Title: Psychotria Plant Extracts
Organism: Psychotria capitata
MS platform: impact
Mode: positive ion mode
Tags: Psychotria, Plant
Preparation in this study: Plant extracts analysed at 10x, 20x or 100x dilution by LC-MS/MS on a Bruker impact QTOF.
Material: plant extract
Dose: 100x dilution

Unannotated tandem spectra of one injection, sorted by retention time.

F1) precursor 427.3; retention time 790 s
VS (above 60% of base peak): 427.3
M (5-25%): 425.4	232.0	359.0	277.5
W (below 5%): 345.7	394.9	130.0	159.0	380.4	341.1	373.9	310.3	307.5	427.4	427.6	229.1	385.2	158.0	162.2	311.3	160.2	166.1	313.1

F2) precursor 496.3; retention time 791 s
VS (above 60% of base peak): 227.0	159.0
S (25-60%): 496.3	365.2
M (5-25%): 496.4	352.1	117.6	494.6	133.7	170.0	494.6	210.1	245.8	287.8	457.1	354.1	141.9	324.0	362.9	353.3	455.1	263.1	157.1	208.1	265.1	302.9	323.2	172.1	173.1	294.2	494.2	496.3	361.2	419.3	197.1	223.2

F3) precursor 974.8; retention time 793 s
VS (above 60% of base peak): 227.0
S (25-60%): 430.9	362.9
M (5-25%): 437.2	159.0	227.0	146.7	230.9	498.9	702.9	147.1	216.9	228.0	318.1	111.3	658.5	203.9	225.2	246.6	229.0	267.0	439.2	595.3	369.2	416.9	635.9	225.6	566.9	158.2	194.1	294.9	587.5	700.8	525.9	772.9	339.0

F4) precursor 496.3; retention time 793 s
VS (above 60% of base peak): 227.0
S (25-60%): 159.0
M (5-25%): 496.3	228.0	156.1	109.8	339.9	477.8	102.4	330.0	452.3	125.3	455.1	353.1	279.1	159.6	261.1	493.8	145.0	157.1	172.1	365.2	437.2	457.1	427.4	198.0	196.1	225.1	496.5	494.5

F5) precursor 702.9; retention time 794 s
VS (above 60% of base peak): 227.0
S (25-60%): 159.0
M (5-25%): 228.0	362.9	558.4	700.0	147.0	343.1	100.3	299.9	363.3	435.3	130.0	155.7	160.0	255.9	700.5	266.0	670.0	671.4	168.3	190.5	398.7	164.9	229.0	278.2	477.3	427.2	430.9	301.0	441.3
W (below 5%): 294.9	699.6	703.0	97.5	201.0

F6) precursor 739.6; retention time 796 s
VS (above 60% of base peak): 381.3
S (25-60%): 227.0	382.3
M (5-25%): 159.0	430.9	266.0	737.5	198.0	157.0	243.9	450.9	374.7	242.9	105.4	237.0	383.3	301.2	332.2	382.2	537.2	385.2	317.7	713.8	130.0	701.5	366.9	523.2	362.9	318.6	177.3	230.9	275.6	374.1	124.8	219.5	255.1

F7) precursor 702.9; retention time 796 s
VS (above 60% of base peak): 227.0
M (5-25%): 159.0	362.9	227.9	700.0	120.4	701.0	671.5	161.0	188.0	430.9	294.9	120.3	701.1	95.9	168.0	183.2	244.0	659.4	170.5	671.4	700.5	700.6	341.3	263.2	699.4	232.9	383.3	499.4
W (below 5%): 699.5	123.0	362.8	515.4	683.5	130.0	153.0

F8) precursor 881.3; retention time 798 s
VS (above 60% of base peak): 471.1
S (25-60%): 172.1	473.1	474.1
M (5-25%): 472.1	475.1	227.0	116.1	200.9	173.1	362.9	430.9	110.8	242.5	138.9	135.2	202.1	288.0	278.5	286.0	192.7	306.9	128.1	364.3	412.7	470.7	232.4	267.2	881.6	102.4	151.7	163.1	172.1	271.0	452.3	472.0

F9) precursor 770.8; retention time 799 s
VS (above 60% of base peak): 227.0
S (25-60%): 362.9
M (5-25%): 430.9	159.0	294.9	228.0	365.0	498.9
W (below 5%): 124.7	103.8	185.2	431.9	524.8	301.2	351.1	388.4	298.1	633.2	160.0	219.1	363.9	201.6	315.2	366.9	504.3	558.8	282.9	502.9	641.5	404.0	148.9	198.0	219.7	310.1	737.7	767.5

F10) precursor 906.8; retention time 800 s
VS (above 60% of base peak): 227.0
S (25-60%): 430.9	362.9
M (5-25%): 159.0	498.9	294.9	904.1	770.8	431.9	266.0	95.5	566.9	436.2	903.5	189.4	449.0	903.7	839.8	131.2	168.2	432.9	824.3	198.6	245.0	273.2	339.3	358.2	209.4	229.0	242.9	469.9	629.9
W (below 5%): 363.9	382.3	403.4	566.8

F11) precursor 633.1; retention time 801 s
VS (above 60% of base peak): 633.1
S (25-60%): 227.0	159.0
M (5-25%): 631.4	633.4	545.4	294.9	159.0	161.0	359.8	103.0	491.9
W (below 5%): 158.9	160.0	272.1	109.1	212.9	242.9	138.1	190.2	299.0	633.5	371.2	339.8	110.9	137.7	222.5	224.9	617.4	632.8	301.2	536.3	599.4	301.1	357.3	553.4

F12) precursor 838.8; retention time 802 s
VS (above 60% of base peak): 227.0	362.9
S (25-60%): 159.0
M (5-25%): 430.9	229.0	363.0	838.5	498.9	363.9	294.9	566.9	216.4	267.8	230.9	677.8	836.3	253.4	242.9	228.0	468.9	160.8	163.1	226.8	353.8	433.0	839.0	195.9	393.0	635.2	148.0	160.0	256.9	268.7	430.8	557.5	562.5

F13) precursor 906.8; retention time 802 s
VS (above 60% of base peak): 227.0
S (25-60%): 430.9	362.9
M (5-25%): 498.9	294.9	159.0	634.9	363.9	770.8	228.0	863.5	427.9	260.0	880.6
W (below 5%): 139.0	448.9	651.9	130.0	266.0	363.0	567.9	499.9	309.3	393.9	202.2	762.8	157.0	217.3	906.6	191.0	212.5	223.0	341.1	802.8	233.0	326.7

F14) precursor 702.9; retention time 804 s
VS (above 60% of base peak): 227.0
S (25-60%): 159.0
M (5-25%): 362.9	294.9	192.9	227.9	169.1	128.1	198.0	317.1	160.0	109.1	166.5	298.9	349.5	153.1	633.4
W (below 5%): 275.2	495.2	661.8	663.3	700.6	218.9	158.9	671.4	702.9	116.2	152.8	311.3	103.3	104.7	161.0	297.0	322.7	430.9	700.5

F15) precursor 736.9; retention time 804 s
VS (above 60% of base peak): 226.9
M (5-25%): 159.0	498.9	362.9	193.6	294.9	430.9	700.5	712.5	142.1	711.8	109.9	701.9	717.8	592.8	140.5	438.0	207.3	357.3	243.1	469.9	266.0	366.9	373.2	466.2	672.4	279.2	226.9	431.9	715.9	401.9	436.2	465.2	599.4	603.2	737.0

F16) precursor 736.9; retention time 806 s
VS (above 60% of base peak): 226.9
M (5-25%): 362.9	294.9	117.3	734.7	242.9	700.9	265.9	229.0	289.9	733.4	705.5	566.9	660.9	432.8	432.9	216.9	604.5	227.9	430.9	431.9	507.5	676.5	712.9	232.4	435.2	714.8	141.6	159.0	178.4	255.1	421.9	221.6	351.1	400.9	736.5

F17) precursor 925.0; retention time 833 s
VS (above 60% of base peak): 922.0
S (25-60%): 923.0
M (5-25%): 790.0	678.0	566.0
W (below 5%): 791.0	679.0	545.9	321.9

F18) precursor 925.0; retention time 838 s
VS (above 60% of base peak): 922.0
S (25-60%): 923.0
M (5-25%): 790.0	678.0
W (below 5%): 791.0	679.0	566.0	321.9	247.9
